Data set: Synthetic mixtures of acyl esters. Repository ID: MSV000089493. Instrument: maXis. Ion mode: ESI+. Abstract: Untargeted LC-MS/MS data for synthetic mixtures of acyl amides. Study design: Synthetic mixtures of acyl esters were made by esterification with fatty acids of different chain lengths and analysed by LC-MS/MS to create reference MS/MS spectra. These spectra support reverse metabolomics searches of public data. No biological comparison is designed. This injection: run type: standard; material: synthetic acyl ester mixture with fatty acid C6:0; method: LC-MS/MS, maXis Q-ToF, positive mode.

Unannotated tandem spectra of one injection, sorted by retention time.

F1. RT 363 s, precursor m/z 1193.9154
319.2437: 4.7; 337.2516: 14.2; 411.3255: 100.0; 412.3289: 32.5; 413.3327: 5.4; 429.3360: 4.8; 527.4109: 15.1; 535.3965: 59.2; 536.4003: 17.2; 683.4882: 12.8

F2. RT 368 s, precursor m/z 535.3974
323.2216: 5.1; 323.2563: 29.5; 324.2623: 6.9; 379.2852: 5.6; 393.2981: 14.0; 418.3283: 18.9; 419.3167: 15.8; 421.3290: 14.0; 532.3908: 9.2; 535.4026: 100.0

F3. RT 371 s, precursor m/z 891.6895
377.2669: 4.5; 421.3294: 4.8; 422.3323: 1.7; 490.4239: 10.1; 491.4273: 4.6; 493.3506: 100.0; 494.3538: 26.8; 495.3574: 5.0; 507.3660: 26.7; 508.3704: 8.6

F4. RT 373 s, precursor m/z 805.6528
407.3141: 20.0; 408.3172: 4.9; 409.3191: 1.0; 421.3294: 100.0; 422.3330: 26.5; 423.3349: 3.7

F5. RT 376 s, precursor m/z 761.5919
213.1653: 10.5; 319.2436: 17.8; 335.2376: 14.3; 337.2534: 57.7; 355.2661: 32.1; 369.2766: 13.1; 591.4747: 14.5; 609.4882: 100.0; 610.4916: 44.2; 759.5056: 12.9

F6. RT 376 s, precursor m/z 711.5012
233.2252: 1.2; 251.2372: 3.0; 269.2481: 1.8; 325.1613: 1.9; 325.3115: 1.1; 329.1564: 5.6; 583.3917: 1.3; 708.4835: 1.7; 709.4855: 1.8; 711.5015: 100.0

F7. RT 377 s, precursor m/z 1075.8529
175.1483: 3.9; 201.1645: 7.0; 215.1795: 4.9; 321.2569: 3.6; 339.2689: 12.2; 357.2786: 3.7; 413.3419: 100.0; 414.3449: 29.3; 415.3481: 4.1; 549.4129: 7.9

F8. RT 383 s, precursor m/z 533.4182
179.1059: 3.3; 192.1354: 7.5; 207.1386: 3.8; 335.2160: 4.0; 355.2715: 4.2; 365.2710: 4.8; 418.3262: 5.6; 419.3132: 4.7; 531.3867: 100.0; 533.4152: 20.4

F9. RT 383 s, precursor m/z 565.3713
153.1272: 2.0; 167.1429: 1.2; 170.1531: 2.5; 281.1722: 21.5; 282.1774: 2.4; 447.3464: 9.6; 448.3488: 3.5; 451.3395: 1.4; 562.4018: 1.2; 563.4289: 100.0

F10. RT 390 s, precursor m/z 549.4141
321.2411: 9.2; 391.2836: 3.2; 431.3130: 9.9; 432.3469: 3.6; 433.3297: 37.4; 434.3333: 9.7; 507.3678: 2.1; 546.4084: 1.4; 547.4341: 100.0; 549.4150: 73.0

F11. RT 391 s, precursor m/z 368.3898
181.0846: 5.6; 183.0636: 9.9; 237.1034: 5.5; 284.2944: 16.3; 285.2989: 5.4; 298.3091: 6.5; 312.3306: 8.1; 366.3723: 8.6; 368.3909: 100.0

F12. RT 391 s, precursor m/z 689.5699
193.0897: 2.3; 251.1251: 3.2; 277.1402: 1.6; 461.3619: 2.7; 463.3037: 3.1; 463.3728: 6.4; 464.3859: 1.9; 686.5048: 2.7; 687.4148: 5.1; 689.5703: 100.0

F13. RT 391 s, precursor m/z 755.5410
321.1282: 3.3; 413.2678: 19.6; 414.2740: 4.1; 461.3617: 3.5; 469.3223: 3.8; 639.4574: 36.6; 640.4624: 16.1; 641.4684: 4.6; 753.5113: 9.8; 755.5364: 100.0

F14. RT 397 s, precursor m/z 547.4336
181.1582: 7.5; 206.1515: 8.6; 321.2410: 13.1; 351.2511: 6.9; 431.3158: 12.9; 432.3185: 9.6; 432.3465: 8.6; 433.3301: 7.5; 545.4014: 100.0; 547.4278: 81.2

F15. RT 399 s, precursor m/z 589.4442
177.1647: 1.2; 303.2308: 6.4; 419.3135: 39.2; 420.3174: 7.5; 421.3231: 2.4; 433.3325: 2.2; 473.3608: 29.0; 474.3612: 8.5; 475.3694: 1.3; 589.4432: 100.0

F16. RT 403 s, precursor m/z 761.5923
237.2223: 9.0; 245.1546: 7.2; 337.2539: 29.1; 338.2588: 6.9; 355.2633: 100.0; 356.2691: 28.4; 609.4902: 26.0; 610.4913: 8.4; 759.5011: 5.7; 759.6465: 6.5

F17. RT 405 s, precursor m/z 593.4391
155.0683: 5.2; 269.1365: 33.5; 270.1397: 7.0; 461.3611: 25.0; 462.3647: 9.3; 474.3957: 1.9; 590.4753: 27.9; 591.4194: 1.9; 591.4807: 18.8; 593.4395: 100.0

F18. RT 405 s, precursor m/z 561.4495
281.2063: 2.3; 321.2415: 9.7; 363.3065: 6.1; 364.3077: 2.2; 377.3217: 5.5; 446.3636: 4.5; 447.3498: 4.6; 448.3458: 2.2; 559.4431: 2.4; 561.4506: 100.0

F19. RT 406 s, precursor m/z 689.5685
223.0653: 4.9; 225.0406: 2.5; 299.0593: 3.1; 337.2534: 3.6; 355.0686: 3.2; 356.0702: 1.9; 357.0657: 2.8; 463.3782: 7.0; 464.3791: 1.8; 689.5685: 100.0

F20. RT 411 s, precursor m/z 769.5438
327.1408: 2.3; 329.1567: 1.7; 355.2648: 2.8; 535.3828: 1.4; 651.4611: 1.7; 653.4592: 32.4; 654.4606: 12.8; 655.4598: 2.5; 767.5362: 4.6; 769.5450: 100.0

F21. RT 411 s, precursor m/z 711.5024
149.1319: 10.3; 153.1245: 6.1; 163.1498: 6.4; 233.2311: 9.6; 251.2381: 24.8; 269.2482: 25.4; 708.4984: 21.9; 709.4576: 8.9; 709.5186: 12.9; 711.5052: 100.0

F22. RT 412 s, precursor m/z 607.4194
265.1418: 54.8; 266.1440: 7.2; 310.3123: 8.2; 419.3168: 10.4; 420.3167: 12.3; 479.3356: 16.1; 488.3790: 18.2; 604.4642: 61.2; 605.4246: 46.9; 607.4202: 100.0

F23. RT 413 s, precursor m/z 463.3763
347.2929: 15.7; 348.2955: 4.2; 421.3297: 4.4; 422.3330: 1.2; 463.3764: 100.0

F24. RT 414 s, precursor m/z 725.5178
265.2525: 0.9; 609.4345: 39.7; 610.4365: 14.6; 611.4424: 2.5; 722.5120: 1.2; 723.5007: 0.8; 725.5174: 100.0

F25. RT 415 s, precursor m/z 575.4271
321.2390: 6.2; 323.2520: 13.8; 419.3131: 5.4; 459.3452: 21.5; 460.3724: 28.7; 461.3635: 24.2; 462.3661: 6.4; 573.4020: 5.0; 573.4498: 8.0; 575.4193: 100.0

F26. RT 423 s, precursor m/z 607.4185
295.1904: 7.9; 310.3102: 42.0; 311.3163: 10.6; 323.2209: 100.0; 324.2238: 10.3; 489.4027: 12.7; 491.3672: 11.8; 604.4968: 23.6; 605.4256: 84.9; 605.4769: 98.1

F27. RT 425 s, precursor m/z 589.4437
253.1415: 10.2; 254.1428: 1.5; 281.1735: 8.6; 295.1889: 24.5; 296.1914: 3.8; 419.3133: 4.2; 473.3604: 28.9; 474.3654: 8.0; 475.3670: 1.5; 589.4438: 100.0

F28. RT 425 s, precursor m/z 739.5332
181.0858: 9.4; 609.4363: 34.2; 610.4247: 14.1; 621.4326: 6.8; 622.4448: 7.4; 623.4519: 12.4; 736.5058: 15.3; 737.5093: 26.9; 737.5908: 5.2; 739.5322: 100.0

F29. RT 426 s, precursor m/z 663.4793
307.1899: 15.7; 324.3274: 11.6; 325.3315: 4.3; 379.2787: 6.1; 493.3507: 13.5; 494.3580: 5.4; 495.2679: 2.9; 547.3992: 3.6; 661.4839: 3.6; 663.4768: 100.0

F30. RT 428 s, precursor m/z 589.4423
245.2250: 5.4; 251.1266: 4.6; 295.1876: 7.4; 323.2518: 11.6; 473.3619: 4.5; 473.3972: 3.3; 474.3888: 10.0; 475.3792: 12.6; 476.3885: 4.4; 589.4337: 100.0
